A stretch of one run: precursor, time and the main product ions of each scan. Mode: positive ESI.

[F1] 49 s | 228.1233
[228.121 [100%]; 181.950 [14%]; 186.954 [9%]; 116.071 [8%]; 143.996 [8%]; 163.936 [7%]; 153.099 [6%]; 168.968 [6%]; 105.034 [6%]; 148.020 [6%]; 204.946 [6%]; 118.083 [5%]; 121.105 [5%]; 186.988 [5%]; 209.171 [5%]; 135.075 [5%]; 180.133 [5%]; 187.020 [5%]; 121.068 [4%]; 145.931 [4%]; 154.045 [4%]; 226.076 [4%]]

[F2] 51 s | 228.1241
[228.121 [100%]; 183.111 [17%]; 145.928 [12%]; 116.071 [10%]; 161.001 [7%]; 212.207 [6%]; 91.056 [6%]; 109.103 [6%]; 124.117 [6%]; 143.934 [6%]; 223.774 [6%]; 95.083 [6%]; 133.100 [6%]; 127.113 [5%]; 153.126 [5%]; 157.983 [5%]; 187.171 [5%]; 203.060 [5%]; 97.968 [5%]; 131.105 [5%]; 135.078 [5%]; 135.117 [5%]]

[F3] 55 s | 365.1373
[365.134 [100%]; 348.827 [11%]; 147.052 [11%]; 160.074 [10%]; 305.152 [10%]; 327.162 [9%]; 146.063 [9%]; 314.214 [9%]; 110.068 [8%]; 144.077 [8%]; 188.070 [8%]; 205.103 [8%]; 327.133 [8%]; 262.056 [8%]]

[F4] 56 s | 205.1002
[188.071 [100%]; 146.060 [25%]; 189.073 [15%]; 118.064 [8%]; 188.126 [8%]; 132.080 [8%]; 205.097 [8%]; 144.080 [7%]; 143.073 [7%]; 159.091 [6%]; 117.057 [6%]; 102.055 [6%]; 130.067 [5%]; 170.064 [4%]; 142.063 [4%]; 170.116 [4%]; 115.055 [4%]; 145.933 [3%]; 128.050 [3%]; 163.942 [2%]; 114.048 [2%]; 144.025 [2%]]

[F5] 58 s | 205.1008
[188.071 [100%]; 146.060 [21%]; 189.074 [18%]; 118.065 [15%]; 159.092 [13%]; 115.054 [9%]; 188.126 [7%]; 102.053 [6%]; 144.082 [6%]; 142.065 [5%]; 117.057 [4%]; 170.117 [4%]; 127.076 [4%]; 132.080 [3%]; 143.071 [3%]; 148.068 [3%]; 116.063 [3%]; 132.054 [3%]; 179.957 [3%]; 188.156 [2%]; 91.055 [2%]; 106.063 [2%]]

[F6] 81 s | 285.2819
[285.279 [100%]; 265.243 [23%]; 97.065 [20%]; 149.134 [16%]; 103.073 [16%]; 115.076 [15%]; 145.126 [15%]; 173.152 [15%]; 131.107 [14%]; 159.138 [14%]; 139.112 [13%]; 167.143 [13%]; 113.062 [11%]; 243.229 [11%]; 283.167 [11%]; 155.140 [10%]; 161.143 [10%]; 121.102 [10%]; 203.951 [10%]; 123.119 [9%]; 140.153 [9%]; 243.880 [9%]]

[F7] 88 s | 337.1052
[337.107 [100%]; 177.170 [11%]; 239.242 [10%]; 183.098 [9%]; 265.094 [9%]; 180.077 [8%]; 325.872 [8%]; 134.098 [7%]; 151.989 [7%]; 206.098 [7%]; 335.192 [7%]; 193.094 [7%]; 181.081 [5%]]

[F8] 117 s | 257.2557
[135.117 [100%]; 219.207 [88%]; 237.221 [70%]; 239.141 [62%]; 151.042 [56%]; 220.212 [54%]; 95.093 [50%]; 110.996 [48%]; 171.137 [46%]; 179.927 [46%]; 237.067 [46%]; 255.058 [46%]; 153.126 [44%]; 157.115 [44%]; 181.159 [44%]; 224.146 [44%]; 140.051 [42%]; 183.102 [42%]; 190.865 [42%]; 201.180 [42%]; 214.251 [42%]; 143.105 [40%]]

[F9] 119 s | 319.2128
[171.099 [100%]; 172.104 [16%]; 253.141 [7%]; 279.249 [7%]; 317.213 [7%]; 222.058 [6%]; 172.985 [6%]; 173.105 [6%]; 227.052 [6%]; 241.137 [6%]; 271.090 [5%]; 201.118 [5%]; 317.163 [5%]; 91.059 [5%]; 159.075 [5%]; 274.108 [5%]]

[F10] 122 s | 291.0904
[139.039 [100%]; 123.045 [44%]; 233.070 [27%]; 165.055 [24%]; 291.086 [23%]; 207.067 [15%]; 105.034 [11%]; 251.079 [10%]; 166.060 [9%]; 91.056 [9%]; 163.040 [9%]; 249.075 [8%]; 273.069 [8%]; 169.049 [7%]; 234.073 [7%]; 147.047 [7%]; 161.060 [6%]; 205.069 [6%]; 248.112 [6%]; 125.051 [5%]; 206.086 [5%]; 135.043 [5%]]

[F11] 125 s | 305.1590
[305.157 [100%]; 137.059 [63%]; 244.150 [10%]; 261.159 [7%]; 155.128 [6%]; 138.062 [6%]; 261.137 [6%]; 278.061 [6%]; 153.092 [5%]; 221.051 [5%]; 220.006 [5%]; 287.067 [5%]; 94.041 [5%]; 123.041 [5%]; 151.054 [5%]; 161.060 [5%]; 169.064 [5%]; 224.128 [5%]; 268.167 [5%]; 268.732 [5%]; 277.173 [5%]; 123.080 [5%]]

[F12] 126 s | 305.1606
[305.157 [100%]; 137.060 [47%]; 138.065 [21%]; 122.038 [9%]; 248.038 [7%]; 125.056 [5%]; 124.044 [5%]; 225.100 [5%]; 274.113 [5%]; 213.088 [5%]; 221.052 [5%]; 137.084 [5%]; 217.042 [5%]; 274.057 [5%]; 153.071 [4%]; 203.038 [4%]; 206.109 [4%]; 241.088 [4%]; 144.075 [4%]; 164.076 [4%]; 183.075 [4%]; 208.060 [4%]]

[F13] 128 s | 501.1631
[501.157 [100%]; 137.061 [7%]; 153.050 [6%]; 428.244 [5%]; 159.072 [4%]; 150.018 [4%]; 425.119 [4%]; 165.062 [4%]; 232.088 [4%]; 498.141 [4%]; 199.096 [3%]; 498.874 [3%]; 110.070 [3%]; 189.019 [3%]; 285.174 [3%]; 441.295 [3%]; 442.283 [3%]; 449.847 [3%]; 460.293 [3%]; 117.938 [3%]; 147.025 [3%]; 183.061 [3%]]

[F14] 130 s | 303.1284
[137.060 [100%]; 273.114 [19%]; 122.035 [12%]; 138.062 [9%]; 171.079 [8%]; 188.071 [8%]; 210.118 [8%]; 262.018 [8%]; 301.136 [8%]; 195.102 [7%]; 213.079 [7%]; 243.136 [7%]; 154.075 [7%]; 269.185 [7%]; 113.062 [7%]; 203.066 [7%]; 221.982 [7%]; 243.098 [7%]; 182.043 [6%]; 185.073 [6%]; 252.114 [6%]; 283.153 [6%]]

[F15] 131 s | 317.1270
[171.099 [100%]; 197.079 [26%]; 209.078 [24%]; 172.101 [24%]; 194.065 [20%]; 185.086 [16%]; 187.109 [16%]; 251.088 [12%]; 235.095 [12%]; 263.089 [11%]; 178.066 [10%]; 155.036 [10%]; 177.088 [9%]; 182.066 [9%]; 105.034 [9%]; 106.041 [9%]; 122.032 [9%]; 136.038 [9%]; 137.072 [9%]; 253.113 [9%]; 167.036 [8%]; 177.059 [8%]]

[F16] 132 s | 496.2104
[185.081 [100%]; 317.119 [26%]; 281.103 [24%]; 154.062 [19%]; 209.080 [17%]; 227.090 [15%]; 311.111 [15%]; 186.084 [14%]; 251.128 [13%]; 347.130 [13%]; 282.106 [9%]; 187.088 [8%]; 133.049 [7%]; 153.055 [7%]; 343.847 [7%]; 299.118 [7%]; 348.135 [6%]; 138.077 [5%]; 259.073 [5%]; 173.068 [5%]; 223.061 [5%]; 315.099 [5%]]

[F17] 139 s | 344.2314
[327.203 [100%]; 163.075 [66%]; 133.086 [57%]; 177.113 [30%]; 328.203 [21%]; 239.149 [19%]; 185.087 [18%]; 283.176 [13%]; 164.077 [12%]; 329.204 [12%]; 114.107 [11%]; 105.036 [10%]; 126.058 [10%]; 226.133 [10%]; 279.175 [10%]; 132.107 [9%]; 268.086 [9%]; 179.038 [9%]; 217.106 [9%]; 335.114 [9%]; 139.045 [8%]; 145.045 [8%]]

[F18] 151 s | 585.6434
[585.636 [100%]; 283.148 [36%]; 352.163 [20%]; 129.105 [19%]; 254.093 [18%]; 199.070 [18%]; 284.150 [18%]; 169.178 [17%]; 582.279 [17%]; 181.052 [16%]; 315.282 [16%]; 335.219 [16%]; 101.108 [16%]; 274.208 [16%]; 333.689 [16%]; 531.743 [16%]; 106.051 [15%]; 171.077 [15%]; 196.973 [15%]; 217.081 [15%]; 327.144 [15%]; 409.113 [15%]]

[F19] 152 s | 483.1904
[137.059 [100%]; 316.128 [72%]; 315.122 [61%]; 138.062 [52%]; 167.074 [48%]; 123.051 [43%]; 298.119 [43%]; 470.819 [38%]; 339.096 [36%]; 283.149 [35%]; 338.130 [35%]; 194.072 [33%]; 124.119 [32%]; 164.038 [32%]; 177.114 [32%]; 201.121 [32%]; 207.074 [32%]; 237.100 [32%]; 310.668 [32%]; 318.070 [32%]; 150.061 [30%]; 265.136 [30%]]

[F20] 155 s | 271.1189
[271.115 [100%]; 269.129 [14%]; 211.076 [11%]; 207.097 [8%]; 229.213 [8%]; 105.017 [8%]; 235.209 [8%]; 189.041 [8%]; 235.087 [8%]; 237.223 [8%]; 267.042 [8%]; 157.088 [7%]; 201.031 [7%]; 174.988 [7%]; 195.036 [7%]; 212.013 [7%]; 110.108 [7%]; 153.069 [7%]; 160.082 [7%]; 176.079 [7%]; 186.969 [7%]; 232.061 [7%]]

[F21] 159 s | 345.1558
[345.151 [100%]; 163.075 [13%]; 185.162 [13%]; 309.111 [10%]; 129.067 [8%]; 181.049 [7%]; 263.105 [7%]; 195.070 [7%]; 245.033 [7%]; 153.074 [6%]; 191.072 [6%]; 213.059 [6%]; 271.155 [6%]; 105.033 [5%]; 185.111 [5%]; 207.088 [5%]; 215.145 [5%]; 176.063 [5%]; 248.171 [5%]; 251.077 [5%]; 295.195 [5%]; 114.971 [5%]]

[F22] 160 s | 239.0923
[239.089 [100%]; 219.102 [10%]; 189.094 [6%]; 220.101 [5%]; 167.036 [5%]; 145.069 [5%]; 179.107 [5%]; 137.035 [4%]; 187.078 [4%]; 168.930 [4%]; 193.069 [4%]; 221.168 [4%]; 97.100 [4%]; 115.057 [4%]; 144.149 [4%]; 219.144 [4%]; 126.098 [4%]; 158.073 [4%]; 154.018 [3%]; 221.078 [3%]; 223.109 [3%]; 141.093 [3%]]

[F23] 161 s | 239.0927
[239.090 [100%]; 219.103 [18%]; 189.094 [6%]; 237.111 [4%]; 107.087 [3%]; 127.073 [3%]; 221.113 [3%]; 181.078 [3%]; 201.092 [3%]; 179.104 [3%]; 223.203 [3%]; 151.039 [2%]; 176.082 [2%]; 207.077 [2%]; 111.082 [2%]; 115.053 [2%]; 121.066 [2%]; 129.073 [2%]; 187.079 [2%]; 109.099 [2%]; 158.074 [2%]; 187.029 [2%]]

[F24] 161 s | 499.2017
[499.198 [100%]; 199.060 [15%]; 303.124 [15%]; 151.039 [12%]; 284.985 [12%]; 315.068 [12%]; 211.070 [11%]; 129.103 [10%]; 185.095 [10%]; 282.146 [10%]; 451.210 [9%]; 123.056 [9%]; 152.050 [9%]; 153.064 [9%]; 239.099 [9%]; 297.066 [9%]; 108.021 [9%]; 185.075 [9%]; 214.143 [9%]; 145.052 [8%]; 181.053 [8%]; 261.133 [8%]]

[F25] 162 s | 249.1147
[249.113 [100%]; 187.079 [17%]; 129.068 [16%]; 189.088 [12%]; 234.082 [12%]; 159.082 [10%]; 161.063 [10%]; 231.101 [10%]; 204.080 [9%]; 207.103 [9%]; 205.079 [8%]; 147.085 [8%]; 133.036 [7%]; 157.049 [7%]; 169.069 [7%]; 188.081 [7%]; 103.052 [6%]; 172.079 [6%]; 173.100 [6%]; 215.055 [6%]; 218.094 [6%]; 230.084 [6%]]

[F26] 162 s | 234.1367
[217.107 [100%]; 173.082 [49%]; 219.103 [25%]; 218.110 [24%]; 111.044 [22%]; 155.074 [20%]; 199.098 [20%]; 159.085 [10%]; 187.097 [9%]; 201.099 [8%]; 193.100 [8%]; 129.051 [7%]; 141.070 [7%]; 157.063 [7%]; 160.079 [7%]; 174.087 [7%]; 189.089 [7%]; 156.074 [7%]]

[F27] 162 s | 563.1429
[543.298 [100%]; 544.304 [71%]; 563.135 [67%]; 560.320 [57%]; 561.333 [41%]; 291.123 [27%]; 262.136 [23%]; 177.109 [22%]; 200.107 [22%]; 283.069 [22%]; 369.181 [21%]; 181.044 [20%]; 221.076 [20%]; 281.112 [20%]; 558.290 [20%]; 133.080 [19%]; 201.090 [19%]; 283.112 [19%]; 545.305 [19%]; 247.092 [18%]; 283.155 [18%]; 287.148 [18%]]

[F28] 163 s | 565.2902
[563.141 [100%]; 498.505 [69%]; 525.098 [67%]; 435.707 [62%]; 518.870 [62%]; 337.096 [60%]; 353.095 [60%]; 103.052 [57%]; 145.069 [57%]; 478.686 [57%]; 558.971 [57%]; 299.139 [55%]; 324.187 [55%]; 520.262 [55%]; 547.351 [55%]; 219.106 [52%]; 311.959 [52%]; 110.060 [50%]; 257.028 [50%]; 312.169 [50%]; 321.106 [50%]; 323.154 [50%]]

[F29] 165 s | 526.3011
[281.137 [100%]; 246.068 [64%]; 267.152 [64%]; 151.041 [60%]; 268.067 [51%]; 411.159 [51%]; 423.882 [51%]; 197.045 [49%]; 279.123 [49%]; 313.191 [49%]; 354.078 [49%]; 155.115 [47%]; 390.105 [47%]; 181.049 [44%]; 198.096 [44%]; 227.112 [44%]; 265.148 [44%]; 314.097 [44%]; 329.096 [44%]; 471.337 [44%]; 215.095 [42%]; 219.101 [42%]]

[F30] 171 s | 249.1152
[249.112 [100%]; 221.115 [14%]; 127.053 [13%]; 115.056 [13%]; 187.076 [12%]; 189.093 [10%]; 159.080 [8%]; 106.075 [7%]; 231.098 [7%]; 191.039 [7%]; 231.051 [7%]; 96.090 [7%]; 155.067 [7%]; 204.080 [7%]; 118.981 [6%]; 133.100 [6%]; 195.099 [6%]; 161.095 [6%]; 211.010 [6%]; 156.038 [6%]; 147.083 [6%]; 219.098 [6%]]

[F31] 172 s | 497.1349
[181.050 [100%]; 343.106 [23%]; 182.052 [15%]; 199.061 [12%]; 325.092 [12%]; 495.191 [11%]; 140.049 [10%]; 110.039 [7%]; 333.104 [6%]; 344.106 [6%]; 326.099 [6%]; 279.137 [6%]; 94.041 [5%]; 335.126 [5%]; 374.180 [5%]; 155.071 [5%]; 481.251 [5%]; 93.034 [5%]; 152.043 [5%]; 252.127 [5%]; 285.075 [5%]; 298.163 [5%]]

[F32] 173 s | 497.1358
[181.049 [100%]; 325.091 [27%]; 343.106 [19%]; 182.050 [18%]; 337.106 [16%]; 153.055 [15%]; 140.046 [13%]; 199.060 [11%]; 268.155 [8%]; 344.108 [7%]; 378.147 [7%]; 201.962 [6%]; 452.279 [6%]; 125.098 [6%]; 240.098 [6%]; 339.107 [6%]; 428.746 [6%]; 167.073 [6%]; 182.110 [6%]; 227.160 [6%]; 356.139 [5%]; 95.048 [5%]]

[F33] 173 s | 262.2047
[182.107 [100%]; 209.155 [42%]; 227.162 [40%]; 191.143 [30%]; 127.112 [19%]; 236.066 [16%]; 98.974 [13%]; 191.036 [13%]; 219.087 [13%]; 228.166 [12%]; 145.019 [12%]; 151.069 [11%]; 193.077 [11%]; 154.071 [10%]; 172.073 [10%]; 110.106 [8%]; 218.055 [8%]; 105.066 [8%]; 109.100 [8%]; 151.115 [8%]; 167.144 [7%]; 168.142 [7%]]

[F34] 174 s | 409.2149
[247.085 [100%]; 265.095 [25%]; 113.026 [19%]; 201.075 [16%]; 111.012 [15%]; 248.089 [15%]; 147.032 [14%]; 219.091 [14%]; 175.061 [12%]; 363.198 [12%]; 185.114 [12%]; 149.052 [11%]; 131.038 [11%]; 129.024 [10%]; 150.055 [9%]; 322.072 [8%]; 229.130 [8%]; 409.215 [7%]; 243.077 [7%]; 329.154 [7%]; 119.051 [6%]; 158.907 [6%]]

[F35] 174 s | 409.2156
[247.086 [100%]; 265.097 [41%]; 363.204 [24%]; 248.088 [14%]; 113.027 [12%]; 266.098 [12%]; 185.115 [12%]; 201.085 [12%]; 219.089 [11%]; 175.065 [10%]; 149.048 [10%]; 237.102 [9%]; 129.019 [9%]; 131.035 [8%]; 193.076 [7%]; 120.081 [6%]; 132.098 [6%]; 141.971 [6%]; 257.091 [6%]; 305.100 [6%]; 111.013 [6%]; 173.063 [6%]]

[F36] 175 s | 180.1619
[163.133 [100%]; 107.070 [82%]; 154.074 [40%]; 101.098 [20%]; 164.136 [20%]; 147.045 [18%]; 126.045 [16%]; 163.030 [12%]; 128.062 [10%]; 108.019 [10%]; 145.121 [9%]; 161.060 [8%]; 125.062 [7%]; 141.066 [7%]; 110.048 [7%]; 145.016 [7%]; 165.141 [6%]; 108.077 [6%]; 123.082 [6%]; 148.073 [6%]; 111.017 [6%]; 95.995 [5%]]

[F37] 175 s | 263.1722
[182.106 [100%]; 219.091 [13%]; 197.121 [12%]; 227.165 [12%]; 235.063 [11%]; 228.167 [7%]; 261.124 [7%]; 243.127 [7%]; 239.128 [7%]; 154.102 [6%]; 252.184 [6%]; 261.117 [6%]; 119.055 [6%]; 126.045 [6%]; 173.027 [6%]; 181.039 [6%]; 247.112 [6%]; 183.107 [6%]; 193.071 [6%]; 195.086 [6%]; 226.016 [6%]; 141.067 [5%]]

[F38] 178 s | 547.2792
[285.131 [100%]; 286.134 [20%]; 545.263 [16%]; 267.149 [9%]; 227.054 [8%]; 209.053 [7%]; 263.074 [6%]; 294.123 [6%]; 431.228 [6%]; 245.158 [5%]; 504.234 [5%]; 240.141 [5%]; 385.093 [5%]; 545.321 [5%]; 158.073 [5%]; 251.086 [5%]; 386.068 [5%]; 538.305 [5%]; 160.044 [5%]; 257.088 [5%]; 501.261 [5%]; 526.999 [5%]]

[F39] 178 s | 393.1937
[393.189 [100%]; 320.027 [10%]; 203.117 [8%]; 300.137 [8%]; 340.232 [8%]; 217.056 [7%]; 309.114 [7%]; 313.133 [7%]; 97.067 [7%]; 123.082 [7%]; 169.049 [7%]; 201.121 [7%]; 233.080 [7%]; 267.163 [7%]; 330.190 [7%]; 110.066 [6%]; 205.121 [6%]; 311.053 [6%]; 391.201 [6%]; 109.101 [6%]; 145.086 [6%]; 166.081 [6%]]

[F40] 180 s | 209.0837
[177.054 [100%]; 209.081 [88%]; 191.070 [86%]; 145.029 [35%]; 149.059 [34%]; 121.065 [24%]; 181.086 [19%]; 163.073 [15%]; 192.073 [14%]; 117.034 [14%]; 119.051 [12%]; 131.048 [12%]; 107.050 [11%]; 169.079 [10%]; 102.044 [10%]; 132.049 [10%]; 147.043 [10%]; 118.044 [9%]; 153.053 [9%]; 103.054 [9%]; 175.079 [9%]; 181.051 [8%]]

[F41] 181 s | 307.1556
[247.082 [100%]; 305.145 [92%]; 264.120 [85%]; 153.079 [72%]; 158.033 [72%]; 250.073 [67%]; 171.000 [64%]; 283.089 [64%]; 233.155 [59%]; 266.017 [59%]; 140.989 [56%]; 235.054 [56%]; 248.064 [56%]; 259.081 [56%]; 135.117 [54%]; 147.081 [54%]; 167.072 [54%]; 185.106 [54%]; 254.065 [54%]; 265.083 [54%]; 92.026 [51%]; 149.047 [51%]]

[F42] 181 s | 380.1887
[248.139 [100%]; 150.067 [18%]; 249.142 [16%]; 193.044 [9%]; 149.060 [7%]; 204.013 [6%]; 120.061 [5%]; 166.095 [5%]; 319.106 [5%]; 129.074 [5%]; 219.103 [5%]; 349.186 [5%]; 96.051 [5%]; 133.085 [5%]; 199.113 [5%]; 230.108 [5%]; 274.136 [5%]; 378.160 [5%]; 331.180 [5%]; 99.044 [4%]; 121.061 [4%]; 165.030 [4%]]

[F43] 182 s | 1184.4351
[603.206 [100%]; 604.208 [38%]; 605.211 [14%]; 441.150 [6%]; 606.211 [4%]; 440.148 [4%]; 185.041 [3%]; 205.086 [3%]; 442.146 [2%]; 599.250 [2%]; 607.699 [2%]; 113.069 [2%]; 141.063 [2%]; 265.110 [2%]; 602.188 [2%]; 173.063 [2%]; 603.105 [2%]; 319.963 [2%]; 533.078 [2%]; 882.712 [2%]; 293.057 [1%]; 181.045 [1%]]

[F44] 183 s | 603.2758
[415.164 [100%]; 245.070 [50%]; 227.059 [33%]; 416.167 [22%]; 263.080 [19%]; 209.049 [19%]; 433.175 [7%]; 228.060 [6%]; 264.086 [4%]; 281.092 [3%]; 171.033 [3%]; 414.198 [3%]; 246.075 [3%]; 210.054 [3%]; 153.022 [3%]; 401.159 [3%]; 417.174 [2%]; 173.053 [2%]; 229.062 [2%]; 423.252 [2%]; 540.642 [2%]; 570.314 [2%]]

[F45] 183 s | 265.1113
[205.085 [100%]; 173.061 [93%]; 203.068 [75%]; 190.063 [72%]; 217.083 [68%]; 123.078 [56%]; 210.128 [56%]; 249.151 [53%]; 147.122 [47%]; 223.085 [40%]; 102.048 [39%]; 109.105 [39%]; 227.058 [39%]; 239.153 [39%]; 141.070 [37%]; 108.995 [35%]; 137.065 [35%]; 167.110 [35%]; 208.109 [35%]; 245.074 [35%]; 263.129 [35%]; 113.059 [33%]]

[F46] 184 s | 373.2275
[211.170 [100%]; 193.159 [85%]; 175.148 [22%]; 135.117 [19%]; 212.169 [19%]; 109.101 [17%]; 137.095 [16%]; 119.085 [14%]; 123.118 [14%]; 179.072 [12%]; 185.114 [12%]; 191.142 [11%]; 109.063 [10%]; 107.086 [7%]; 146.977 [7%]; 133.077 [7%]; 194.162 [7%]; 209.149 [7%]; 303.027 [7%]; 120.092 [6%]; 290.093 [6%]; 133.100 [6%]]

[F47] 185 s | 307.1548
[307.151 [100%]; 305.131 [12%]; 192.087 [7%]; 239.017 [7%]; 169.123 [5%]; 278.140 [5%]; 285.173 [5%]; 290.181 [5%]; 262.091 [5%]; 289.133 [5%]; 119.090 [5%]; 216.067 [5%]; 216.105 [5%]; 233.162 [5%]; 287.205 [5%]; 265.094 [4%]]

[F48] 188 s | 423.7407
[415.222 [100%]; 415.722 [45%]; 412.747 [33%]; 423.737 [24%]; 404.732 [16%]; 335.168 [16%]; 404.233 [15%]; 177.112 [14%]; 421.186 [13%]; 199.102 [11%]; 230.111 [11%]; 296.162 [10%]; 274.139 [10%]; 316.190 [10%]; 195.138 [10%]; 208.104 [10%]; 340.180 [10%]; 220.028 [9%]; 243.151 [9%]; 259.062 [9%]; 252.123 [9%]; 393.214 [9%]]

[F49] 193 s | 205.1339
[205.131 [100%]; 178.121 [66%]; 200.144 [14%]; 185.103 [11%]; 152.043 [10%]; 188.077 [10%]; 142.049 [9%]; 181.957 [9%]; 163.944 [8%]; 199.046 [8%]; 165.127 [8%]; 187.069 [8%]; 171.102 [8%]; 187.973 [8%]; 196.128 [5%]]

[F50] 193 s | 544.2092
[181.050 [100%]; 343.104 [33%]; 185.081 [14%]; 153.056 [13%]; 199.058 [9%]; 275.090 [8%]; 109.029 [7%]; 337.102 [7%]; 126.061 [6%]; 140.048 [6%]; 325.098 [6%]; 344.107 [6%]; 186.080 [6%]; 123.044 [5%]; 182.052 [5%]; 507.498 [5%]; 233.078 [5%]; 133.087 [5%]; 498.495 [4%]; 424.492 [4%]; 188.107 [4%]; 144.077 [4%]]

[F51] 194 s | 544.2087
[181.050 [100%]; 343.103 [39%]; 337.107 [26%]; 199.061 [25%]; 153.054 [22%]; 185.080 [21%]; 325.094 [16%]; 125.061 [15%]; 293.094 [14%]; 186.087 [14%]; 111.040 [13%]; 182.054 [13%]; 227.100 [12%]; 163.077 [10%]; 335.185 [10%]; 365.136 [9%]; 200.141 [9%]; 314.096 [9%]; 327.201 [9%]; 490.300 [9%]; 498.494 [9%]; 502.267 [9%]]

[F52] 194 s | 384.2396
[384.237 [100%]; 325.090 [14%]; 382.227 [11%]; 171.102 [10%]; 207.143 [10%]; 313.126 [9%]; 345.267 [9%]; 120.081 [9%]; 290.137 [9%]; 223.126 [8%]; 127.134 [7%]; 203.125 [7%]; 235.103 [7%]; 95.087 [7%]; 123.085 [7%]; 207.099 [7%]; 237.079 [7%]; 265.084 [7%]; 267.085 [7%]; 321.195 [7%]; 349.079 [7%]; 369.126 [6%]]

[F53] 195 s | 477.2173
[297.149 [100%]; 279.139 [61%]; 237.088 [17%]; 280.147 [15%]; 298.153 [13%]; 199.076 [12%]; 265.132 [12%]; 191.089 [11%]; 219.080 [11%]; 251.111 [11%]; 261.122 [11%]; 273.093 [10%]; 107.048 [9%]; 456.257 [9%]; 214.093 [9%]; 363.163 [9%]; 381.179 [9%]; 225.092 [8%]; 219.113 [8%]; 291.089 [8%]; 203.083 [7%]; 210.069 [7%]]

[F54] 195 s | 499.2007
[151.039 [100%]; 499.195 [39%]; 185.080 [33%]; 313.091 [28%]; 169.050 [21%]; 295.081 [20%]; 152.044 [15%]; 125.061 [9%]; 296.084 [9%]; 127.038 [7%]; 95.013 [7%]; 253.070 [7%]; 154.059 [6%]; 186.085 [6%]; 371.128 [5%]; 466.549 [5%]; 97.032 [5%]; 123.042 [5%]; 141.055 [5%]; 223.093 [5%]; 297.085 [5%]; 262.114 [4%]]

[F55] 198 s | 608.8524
[608.847 [100%]; 606.375 [56%]; 600.335 [38%]; 606.865 [32%]; 598.362 [25%]; 600.836 [21%]; 597.864 [20%]; 601.326 [16%]; 349.185 [15%]; 331.176 [15%]; 589.328 [15%]; 477.212 [14%]; 305.160 [14%]; 365.135 [14%]; 266.114 [12%]; 607.298 [12%]; 305.211 [12%]; 307.168 [12%]; 413.197 [12%]; 393.216 [12%]; 585.512 [12%]; 601.842 [11%]]

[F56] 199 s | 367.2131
[367.211 [100%]; 365.136 [54%]; 251.125 [37%]; 365.192 [19%]; 309.166 [16%]; 165.091 [13%]; 187.076 [10%]; 252.126 [10%]; 237.140 [9%]; 349.177 [9%]; 282.190 [8%]; 149.130 [7%]; 270.131 [7%]; 293.139 [7%]; 335.146 [7%]; 339.246 [7%]; 127.082 [7%]; 167.069 [7%]; 207.104 [7%]; 254.712 [7%]; 107.052 [6%]; 195.097 [6%]]

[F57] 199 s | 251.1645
[251.161 [100%]; 249.148 [8%]; 163.069 [7%]; 123.082 [7%]; 229.991 [7%]; 231.150 [7%]; 235.135 [7%]; 122.103 [7%]; 199.082 [7%]; 113.095 [6%]; 217.119 [6%]; 151.152 [6%]; 157.105 [6%]; 203.151 [6%]; 191.103 [4%]]

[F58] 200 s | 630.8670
[630.860 [100%]; 622.347 [36%]; 628.882 [31%]; 628.387 [31%]; 619.873 [20%]; 133.084 [17%]; 620.371 [14%]; 622.854 [11%]; 623.353 [11%]; 620.870 [11%]; 305.135 [9%]; 349.173 [9%]; 611.849 [9%]; 293.169 [9%]; 525.280 [8%]; 243.123 [8%]; 393.202 [8%]; 415.249 [7%]; 437.233 [7%]; 481.254 [7%]; 217.101 [6%]; 373.273 [6%]]

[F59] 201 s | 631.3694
[628.885 [100%]; 628.382 [97%]; 622.344 [66%]; 629.386 [63%]; 619.873 [52%]; 620.867 [49%]; 620.377 [46%]; 622.846 [44%]; 393.210 [41%]; 133.084 [40%]; 217.105 [36%]; 235.133 [35%]; 437.237 [33%]; 241.146 [28%]; 261.132 [27%]; 307.184 [27%]; 183.065 [26%]; 215.090 [26%]; 309.128 [26%]; 599.206 [25%]; 111.043 [24%]; 319.131 [24%]]

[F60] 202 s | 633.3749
[133.085 [100%]; 622.843 [88%]; 631.357 [78%]; 207.137 [75%]; 338.192 [61%]; 167.073 [57%]; 367.212 [51%]; 239.140 [49%]; 333.104 [49%]; 328.205 [47%]; 351.186 [47%]; 535.159 [47%]; 161.092 [45%]; 298.153 [45%]; 586.215 [45%]; 631.075 [45%]; 261.127 [43%]; 287.150 [43%]; 397.214 [43%]; 403.171 [43%]; 426.748 [43%]; 510.544 [43%]]

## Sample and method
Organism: Homo sapiens
Acquired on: maXis
Preparation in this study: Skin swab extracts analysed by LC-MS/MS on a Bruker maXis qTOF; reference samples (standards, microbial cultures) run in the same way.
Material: skin swab
Project: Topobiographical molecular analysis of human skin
